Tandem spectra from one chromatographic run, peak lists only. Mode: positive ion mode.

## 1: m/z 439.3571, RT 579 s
MZ | rel. int.
95.0847 | 0.04
109.1030 | 0.04
123.1170 | 0.04
135.1136 | 0.03
147.1149 | 0.03
149.1307 | 0.04
163.1143 | 0.03
165.0502 | 0.04
177.1624 | 0.05
179.0664 | 0.03
184.8905 | 0.03
203.1812 | 0.04
233.1553 | 0.08
233.1848 | 0.03
261.2200 | 0.03
283.2045 | 0.03
287.2390 | 0.08
301.2249 | 0.03
436.3913 | 0.23
437.2281 | 0.05
437.3980 | 0.11
439.3566 | 1.00

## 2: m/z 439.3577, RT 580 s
MZ | rel. int.
81.0700 | 0.14
95.0841 | 0.12
107.0845 | 0.09
109.0979 | 0.08
123.0799 | 0.14
135.1137 | 0.12
137.1297 | 0.07
159.1166 | 0.14
181.0813 | 0.11
259.2094 | 0.11
267.1167 | 0.12
293.1439 | 0.07
309.1613 | 0.08
436.3944 | 0.31
437.2441 | 0.09
437.3387 | 0.10
437.3929 | 0.18
439.3575 | 1.00

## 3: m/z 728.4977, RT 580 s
MZ | rel. int.
184.0721 | 0.05
195.1326 | 0.02
329.1599 | 0.04
355.1785 | 0.02
401.2360 | 0.02
552.4973 | 0.04
599.4295 | 0.06
600.4278 | 0.03
685.4339 | 0.03
724.9686 | 0.07
725.4662 | 0.06
725.5380 | 0.02
725.9652 | 0.03
726.4797 | 0.02
726.5571 | 0.02
728.4974 | 1.00

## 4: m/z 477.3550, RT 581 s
MZ | rel. int.
101.0703 | 0.05
111.0788 | 0.04
181.0820 | 0.05
462.4097 | 1.00
463.4077 | 0.18
464.4202 | 0.04
475.3391 | 0.09
475.4118 | 0.09
477.3519 | 0.26

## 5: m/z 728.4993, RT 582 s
MZ | rel. int.
184.0737 | 0.02
221.1114 | 0.01
242.8454 | 0.01
285.2454 | 0.01
299.2630 | 0.02
300.2617 | 0.01
401.2346 | 0.01
505.3289 | 0.01
599.4246 | 0.02
600.4401 | 0.01
685.4396 | 0.02
724.9716 | 0.02
725.4788 | 0.04
726.5715 | 0.01
728.4973 | 1.00

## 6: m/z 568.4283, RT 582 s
MZ | rel. int.
133.0997 | 0.09
145.0999 | 0.20
157.1003 | 0.15
159.1182 | 0.09
169.0987 | 0.09
173.1292 | 0.11
185.1302 | 0.08
197.1332 | 0.09
209.1319 | 0.11
281.2921 | 0.18
282.2771 | 1.00
283.2833 | 0.25
299.3048 | 0.28
300.3094 | 0.10
309.3261 | 0.18
310.3092 | 0.70
311.3127 | 0.31
327.3383 | 0.12
338.2577 | 0.11
565.5667 | 0.11
565.6121 | 0.09
566.6268 | 0.18

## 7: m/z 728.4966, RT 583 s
MZ | rel. int.
163.1063 | 0.01
184.0709 | 0.02
242.8489 | 0.01
285.2430 | 0.01
299.2549 | 0.03
300.2581 | 0.01
401.2366 | 0.01
414.2932 | 0.01
447.2967 | 0.01
505.3323 | 0.01
724.9656 | 0.01
725.4824 | 0.02
726.5043 | 0.01
726.6793 | 0.01
728.4962 | 1.00

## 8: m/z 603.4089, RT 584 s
MZ | rel. int.
161.0943 | 0.02
173.0933 | 0.02
184.8918 | 0.03
600.4320 | 0.04
600.4844 | 0.03
601.4399 | 0.12
603.4077 | 1.00

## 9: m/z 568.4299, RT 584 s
MZ | rel. int.
119.0844 | 0.07
133.0973 | 0.08
173.1285 | 0.05
184.8915 | 0.05
197.0786 | 0.05
267.1658 | 0.05
281.2931 | 0.18
282.2787 | 1.00
283.2803 | 0.24
284.2861 | 0.06
299.3053 | 0.33
300.3062 | 0.05
309.3226 | 0.25
310.3092 | 0.80
311.3127 | 0.26
327.3360 | 0.19
328.3396 | 0.06
565.4113 | 0.04
565.6194 | 0.18
566.4073 | 0.06
566.5731 | 0.06
566.6218 | 0.23

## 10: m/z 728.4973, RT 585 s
MZ | rel. int.
80.9488 | 0.01
184.0731 | 0.01
299.2571 | 0.03
313.2762 | 0.01
414.3115 | 0.01
685.4340 | 0.01
725.4111 | 0.01
725.4732 | 0.01
726.4802 | 0.01
726.5148 | 0.01
728.4962 | 1.00

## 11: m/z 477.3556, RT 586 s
MZ | rel. int.
184.8877 | 0.07
263.1591 | 0.03
291.1219 | 0.02
363.1702 | 0.03
462.4099 | 0.77
463.4086 | 0.21
475.3460 | 0.03
475.3729 | 0.03
475.4154 | 0.03
477.3544 | 1.00

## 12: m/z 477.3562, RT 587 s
MZ | rel. int.
161.1299 | 0.04
165.0523 | 0.04
184.8891 | 0.10
209.0716 | 0.04
249.0675 | 0.07
250.0752 | 0.04
305.1315 | 0.05
306.1318 | 0.09
361.1927 | 0.09
362.1976 | 0.28
363.1957 | 0.08
418.2597 | 0.10
462.4087 | 0.93
463.4142 | 0.27
475.3317 | 0.08
475.3737 | 0.08
477.3573 | 1.00

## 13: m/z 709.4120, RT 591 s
MZ | rel. int.
414.2993 | 0.06
651.3398 | 0.07
706.4147 | 0.04
706.4691 | 0.09
706.5264 | 0.09
706.9821 | 0.04
707.4017 | 0.57
707.4745 | 0.19
709.4131 | 1.00

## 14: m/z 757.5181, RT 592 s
MZ | rel. int.
169.0846 | 0.02
184.8859 | 0.03
242.8428 | 0.02
428.2226 | 0.02
754.5178 | 0.06
755.5232 | 0.06
757.5165 | 1.00

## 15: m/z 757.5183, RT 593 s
MZ | rel. int.
195.0971 | 0.01
211.0945 | 0.01
279.1205 | 0.01
445.3357 | 0.01
447.2967 | 0.01
715.5008 | 0.01
754.5089 | 0.02
755.4739 | 0.02
757.5187 | 1.00

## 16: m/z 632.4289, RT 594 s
MZ | rel. int.
122.1046 | 0.02
184.8915 | 0.04
235.1240 | 0.02
349.1606 | 0.03
427.3534 | 0.09
428.3643 | 0.02
477.3486 | 0.02
587.4199 | 0.02
611.3997 | 0.04
629.3844 | 0.03
629.4331 | 0.04
629.4780 | 0.05
630.4017 | 0.02
630.4940 | 0.02
632.4283 | 1.00

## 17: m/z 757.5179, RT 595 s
MZ | rel. int.
135.1144 | 0.01
179.1047 | 0.01
284.8153 | 0.01
295.1485 | 0.01
696.5121 | 0.01
754.4936 | 0.01
755.5152 | 0.02
755.6020 | 0.01
757.5190 | 1.00

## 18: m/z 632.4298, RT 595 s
MZ | rel. int.
173.0759 | 0.02
173.1290 | 0.02
177.0541 | 0.03
203.1440 | 0.02
207.0966 | 0.02
349.1639 | 0.02
427.3579 | 0.06
428.3641 | 0.02
477.3629 | 0.06
533.4452 | 0.02
611.3989 | 0.03
629.4095 | 0.03
629.4720 | 0.05
630.4371 | 0.03
630.4764 | 0.02
632.4271 | 1.00

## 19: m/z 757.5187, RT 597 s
MZ | rel. int.
197.0762 | 0.01
389.2517 | 0.01
754.5184 | 0.01
755.5152 | 0.01
757.5178 | 1.00

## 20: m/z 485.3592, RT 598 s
MZ | rel. int.
121.0997 | 0.06
184.8853 | 0.15
237.1091 | 0.06
279.1242 | 0.06
482.2415 | 0.06
483.3455 | 0.16
485.3578 | 1.00

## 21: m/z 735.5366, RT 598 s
MZ | rel. int.
69.0718 | 0.18
87.0453 | 0.16
108.0838 | 0.33
115.0757 | 0.21
117.0896 | 0.65
118.0927 | 0.16
157.1219 | 0.16
175.1299 | 0.41
184.0719 | 0.18
184.8856 | 0.18
195.0973 | 0.18
235.1345 | 0.17
401.3022 | 0.37
402.3014 | 0.18
455.2965 | 0.22
475.2818 | 0.15
533.3870 | 0.17
534.3870 | 0.20
732.5149 | 1.00
732.8151 | 0.17
733.1468 | 0.21
733.5268 | 0.76

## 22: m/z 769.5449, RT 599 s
MZ | rel. int.
123.0399 | 0.08
193.0777 | 0.05
239.0901 | 0.05
301.1259 | 0.05
399.2845 | 0.05
401.2981 | 0.19
415.2706 | 0.07
765.4937 | 0.05
766.5551 | 0.08
767.4954 | 0.05
767.5865 | 0.06
769.5424 | 1.00

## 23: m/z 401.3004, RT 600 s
MZ | rel. int.
109.0994 | 0.05
311.2997 | 0.05
399.3085 | 0.11
401.2987 | 1.00

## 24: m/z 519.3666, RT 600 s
MZ | rel. int.
123.0382 | 0.09
177.0513 | 0.09
190.8986 | 0.08
223.0922 | 0.11
225.1102 | 1.00
235.1303 | 0.09
298.3449 | 0.08
401.3003 | 0.31
516.3788 | 0.14
516.4470 | 0.10
517.3805 | 0.68

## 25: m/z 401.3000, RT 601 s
MZ | rel. int.
184.8848 | 0.07
255.1223 | 0.06
399.3094 | 0.24
401.2980 | 1.00

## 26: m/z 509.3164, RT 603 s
MZ | rel. int.
111.0791 | 0.08
143.0848 | 0.05
184.8863 | 0.06
193.0827 | 0.05
211.0960 | 0.08
223.0898 | 0.06
279.1180 | 0.06
309.1276 | 0.05
488.4288 | 0.10
506.4340 | 0.07
507.2883 | 0.05
507.3369 | 0.12
509.3150 | 1.00

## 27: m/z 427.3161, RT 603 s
MZ | rel. int.
81.0686 | 0.07
147.1179 | 0.05
159.1107 | 0.06
165.0871 | 0.08
175.1103 | 0.09
181.0839 | 0.07
207.1010 | 0.05
411.3642 | 0.10
424.4864 | 0.07
425.2841 | 0.09
427.3133 | 1.00

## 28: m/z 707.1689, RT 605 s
MZ | rel. int.
123.0385 | 0.01
223.0616 | 0.02
235.1301 | 0.01
285.0070 | 0.02
287.0066 | 0.01
299.0638 | 0.02
300.0639 | 0.02
355.0715 | 0.04
356.0678 | 0.02
357.0680 | 0.05
358.0660 | 0.02
359.0285 | 0.02
360.0251 | 0.01
361.0263 | 0.02
371.1014 | 0.01
373.1028 | 0.02
431.0866 | 0.01
704.4829 | 0.01
704.5368 | 0.01
705.4069 | 0.01
705.5041 | 0.05
707.1696 | 1.00

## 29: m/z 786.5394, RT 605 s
MZ | rel. int.
115.0731 | 0.01
175.1301 | 0.01
186.1190 | 0.01
197.0751 | 0.01
217.1016 | 0.01
260.2386 | 0.01
313.1972 | 0.01
423.1936 | 0.01
477.3582 | 0.01
563.3922 | 0.01
621.4218 | 0.01
717.5115 | 0.01
719.5027 | 0.01
783.4816 | 0.01
783.5546 | 0.01
784.5187 | 0.01
784.5916 | 0.01
786.5389 | 1.00

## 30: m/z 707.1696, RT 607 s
MZ | rel. int.
107.9664 | 0.02
184.8844 | 0.04
223.0627 | 0.04
285.0081 | 0.06
295.1523 | 0.02
339.2708 | 0.03
355.0672 | 0.02
355.2600 | 0.02
357.0676 | 0.06
373.1003 | 0.02
414.2995 | 0.06
419.2385 | 0.03
431.2864 | 0.02
478.3542 | 0.02
487.4059 | 0.02
704.4705 | 0.05
704.5416 | 0.03
704.5980 | 0.03
705.4930 | 0.13
705.5600 | 0.03
707.1697 | 1.00

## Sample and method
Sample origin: Homo sapiens
Mass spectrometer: maXis
Study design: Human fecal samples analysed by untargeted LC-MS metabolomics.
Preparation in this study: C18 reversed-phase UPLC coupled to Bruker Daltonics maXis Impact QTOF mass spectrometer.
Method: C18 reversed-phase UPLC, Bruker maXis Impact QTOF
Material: feces
Project: ONR - Human- QTOF
Keywords: human, fecal
MassIVE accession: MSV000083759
